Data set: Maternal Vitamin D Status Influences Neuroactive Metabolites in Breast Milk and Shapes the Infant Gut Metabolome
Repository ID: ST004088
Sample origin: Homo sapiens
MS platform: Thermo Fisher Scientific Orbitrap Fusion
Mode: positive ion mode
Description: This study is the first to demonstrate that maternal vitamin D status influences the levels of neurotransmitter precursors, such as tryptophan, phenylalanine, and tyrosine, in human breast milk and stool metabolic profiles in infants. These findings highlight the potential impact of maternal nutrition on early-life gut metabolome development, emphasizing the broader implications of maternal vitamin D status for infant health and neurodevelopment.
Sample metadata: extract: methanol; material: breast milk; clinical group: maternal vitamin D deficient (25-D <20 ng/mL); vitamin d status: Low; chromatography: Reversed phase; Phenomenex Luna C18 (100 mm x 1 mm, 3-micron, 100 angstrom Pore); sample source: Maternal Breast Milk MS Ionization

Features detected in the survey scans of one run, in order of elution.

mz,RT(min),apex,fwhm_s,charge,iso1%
146.980,32.83,8.6e4,8,-,-
111.020,32.83,8.5e4,3,-,-
207.124,32.83,2.4e4,36,-,-
129.055,32.83,2.0e4,3,-,-
308.689,32.84,1.4e4,3,-,-
641.478,32.84,1.3e4,4,-,-
618.482,32.84,1.1e4,3,-,-
550.628,32.85,3.6e4,4,1,40
543.408,32.85,2.7e4,4,1,33
371.301,32.85,1.8e4,4,-,-
589.443,32.85,1.7e4,3,-,-
522.597,32.85,1.6e4,3,-,-
605.426,32.85,1.3e4,2,-,-
407.425,32.85,1.2e4,4,-,-
595.405,32.85,1.2e4,4,1,38
137.025,32.86,2.2e4,6,-,-
141.983,32.88,3.0e4,60,-,-
500.412,32.88,1.5e4,4,-,-
111.020,32.89,7.9e4,4,-,-
507.402,32.91,2.2e4,2,-,-
339.345,32.91,2.0e4,2,-,-
401.341,32.91,1.3e4,3,-,-
544.410,32.91,1.2e4,2,-,-
467.409,32.91,1.2e4,3,-,-
473.384,32.91,1.2e4,3,-,-
129.055,32.92,2.4e4,3,-,-
545.423,32.92,1.8e4,2,-,-
459.386,32.92,1.2e4,2,-,-
453.394,32.92,1.1e4,2,-,-
111.020,32.94,8.3e4,2,-,-
129.055,32.97,2.1e4,3,-,-
146.980,32.98,8.0e4,5,-,-
437.236,32.98,2.0e4,11,1,23
371.301,32.98,1.5e4,2,-,-
639.556,32.98,1.4e4,6,-,-
427.361,32.98,3.4e4,6,1,22
547.439,32.98,1.8e4,5,-,-
160.097,33.01,1.9e4,4,-,-
137.025,33.01,1.9e4,20,-,-
338.342,33.01,7.2e4,5,-,-
139.988,33.01,7.2e4,54,-,-
433.298,33.01,6.3e4,5,1,22
477.396,33.01,6.0e4,14,-,-
129.055,33.01,2.8e4,8,-,-
615.465,33.01,2.8e4,11,1,47
485.384,33.01,2.7e4,4,1,29
617.480,33.01,2.6e4,4,-,-
371.301,33.01,2.1e4,3,-,-
641.478,33.01,1.8e4,5,-,-
644.590,33.01,1.7e4,9,1,29
522.597,33.01,1.7e4,5,1,49
589.443,33.01,1.6e4,6,-,-
481.262,33.01,1.5e4,9,-,-
577.395,33.01,1.4e4,2,1,40
473.384,33.01,1.4e4,5,1,21
533.387,33.01,1.4e4,3,-,-
453.394,33.01,1.3e4,4,1,24
459.386,33.01,1.3e4,8,-,-
605.426,33.01,1.2e4,3,1,46
147.065,33.02,2.0e4,27,-,-
550.628,33.10,4.3e4,3,-,-
543.408,33.10,2.9e4,5,1,34
604.486,33.10,2.5e4,5,-,-
621.433,33.10,1.4e4,4,-,-
618.483,33.10,1.3e4,3,-,-
111.020,33.11,9.6e4,3,-,-
129.055,33.13,2.1e4,4,-,-
100.510,33.13,1.4e4,21,-,-
124.087,33.15,8.0e4,3,-,-
428.355,33.16,1.2e4,3,-,-
147.065,33.18,1.9e4,4,-,-
338.342,33.19,6.5e4,4,1,24
603.483,33.19,4.6e4,3,1,53
550.628,33.19,2.8e4,3,1,52
543.408,33.19,2.2e4,3,-,-
615.465,33.19,2.1e4,4,-,-
121.966,33.19,2.0e4,18,-,-
434.301,33.19,1.3e4,7,-,-
371.297,33.19,1.1e4,2,-,-
111.020,33.20,5.7e4,2,-,-
371.300,33.23,1.7e4,5,-,-
551.632,33.23,1.4e4,7,-,-
111.020,33.25,8.3e4,11,-,-
171.149,33.25,1.4e4,9,-,-
144.982,33.27,9.3e4,3,-,-
124.087,33.27,8.0e4,5,-,-
416.373,33.30,4.7e4,20,1,27
409.272,33.30,4.0e4,11,-,-
129.055,33.30,2.7e4,12,-,-
444.405,33.30,1.8e4,17,-,-
395.304,33.30,1.8e4,12,-,-
547.439,33.30,1.4e4,4,-,-
171.149,33.30,1.3e4,8,-,-
162.076,33.31,3.6e4,9,-,-
371.301,33.31,1.5e4,3,-,-
641.478,33.36,1.6e4,2,-,-
147.065,33.39,2.3e4,12,-,-
195.123,33.39,2.3e4,5,-,-
132.102,33.39,1.9e4,3,-,-
223.064,33.39,1.5e4,4,-,-
112.018,33.44,2.7e4,5,-,-
129.055,33.44,2.7e4,3,-,-
162.076,33.44,2.5e4,8,-,-
643.587,33.45,4.3e4,4,-,-
477.405,33.45,3.7e4,4,-,-
427.361,33.45,3.3e4,7,1,21
503.431,33.45,1.5e4,2,-,-
507.402,33.45,1.4e4,5,-,-
410.275,33.45,1.4e4,2,-,-
618.483,33.45,1.2e4,4,-,-
112.018,33.50,2.7e4,9,-,-
136.022,33.52,9.8e4,4,-,-
144.982,33.54,6.6e4,2,-,-
338.342,33.56,6.2e4,5,-,-
371.301,33.56,1.3e4,3,-,-
485.384,33.56,1.3e4,4,-,-
162.076,33.57,2.6e4,8,-,-
132.102,33.57,1.1e4,4,-,-
391.284,33.64,5.9e4,4,1,25
550.629,33.64,2.4e4,8,-,-
129.055,33.64,2.0e4,2,-,-
615.465,33.64,1.7e4,8,-,-
419.316,33.65,2.2e4,4,1,32
132.102,33.68,1.2e4,2,-,-
124.087,33.71,6.9e4,5,-,-
114.091,33.71,1.8e4,21,-,-
144.066,33.71,1.5e4,2,-,-
132.102,33.71,1.3e4,4,-,-
603.492,33.72,3.2e4,6,-,-
617.481,33.72,1.6e4,8,-,-
543.408,33.72,1.5e4,8,-,-
434.301,33.72,1.4e4,6,-,-
641.478,33.73,2.3e4,6,-,-
339.345,33.73,1.7e4,6,-,-
522.597,33.74,1.3e4,7,-,-
160.097,33.74,1.5e4,2,-,-
136.022,33.78,5.5e4,2,-,-
203.081,33.83,6.8e4,212,-,-
202.078,33.83,2.3e4,388,-,-
427.378,33.85,2.3e4,5,-,-
307.691,33.85,1.7e4,5,-,-
338.342,33.86,8.1e4,6,-,-
129.055,33.86,2.7e4,5,-,-
550.628,33.86,2.4e4,4,1,46
543.408,33.86,1.9e4,4,1,42
522.597,33.86,1.2e4,8,-,-
641.571,33.86,1.2e4,13,1,57
427.361,33.87,3.8e4,8,-,-
499.419,33.88,3.8e4,4,-,-
477.405,33.88,2.9e4,4,-,-
139.988,33.89,5.7e4,9,-,-
132.102,33.90,1.4e4,6,-,-
144.066,33.92,1.9e4,5,-,-
100.510,33.92,1.9e4,5,-,-
220.539,33.92,1.5e4,3,-,-
160.097,33.92,1.5e4,5,-,-
111.020,33.95,8.7e4,10,-,-
124.087,33.95,8.5e4,6,-,-
325.113,33.95,3.0e4,7,-,-
641.478,33.95,2.6e4,3,1,40
307.691,33.95,2.2e4,2,-,-
118.086,33.95,1.1e4,2,-,-
391.284,34.00,9.6e4,4,-,-
433.298,34.00,9.3e4,4,1,20
643.587,34.00,5.1e4,7,1,66
477.397,34.00,5.0e4,14,1,39
365.106,34.00,3.9e4,7,-,-
129.055,34.00,3.7e4,5,-,-
617.480,34.00,3.5e4,4,1,31
241.180,34.00,2.8e4,12,1,14
339.345,34.00,2.4e4,4,-,-
156.991,34.00,2.3e4,8,-,-
260.194,34.00,2.2e4,4,-,-
639.556,34.00,2.2e4,4,-,-
419.316,34.00,2.1e4,5,-,-
485.384,34.00,2.0e4,5,1,36
470.420,34.00,1.6e4,5,1,43
223.064,34.00,1.5e4,2,-,-
399.347,34.00,1.4e4,4,-,-
453.394,34.00,1.4e4,2,-,-
473.384,34.00,1.3e4,4,-,-
374.325,34.00,1.2e4,4,-,-
550.628,34.02,3.1e4,4,-,-
162.076,34.02,2.7e4,40,-,-
129.055,34.02,2.6e4,4,-,-
503.431,34.02,1.4e4,4,-,-
371.301,34.02,1.2e4,2,-,-
410.435,34.02,1.1e4,2,-,-
203.086,34.07,1.9e4,43,-,-
308.188,34.08,2.3e4,4,-,-
545.424,34.10,1.4e4,4,1,36
433.298,34.11,6.4e4,4,1,19
643.587,34.11,4.0e4,4,-,-
477.396,34.11,3.6e4,4,-,-
615.465,34.11,2.0e4,5,-,-
371.301,34.11,1.6e4,2,-,-
115.964,34.11,1.5e4,21,-,-
639.556,34.11,1.5e4,3,-,-
124.087,34.12,8.1e4,4,-,-
112.018,34.12,4.2e4,13,-,-
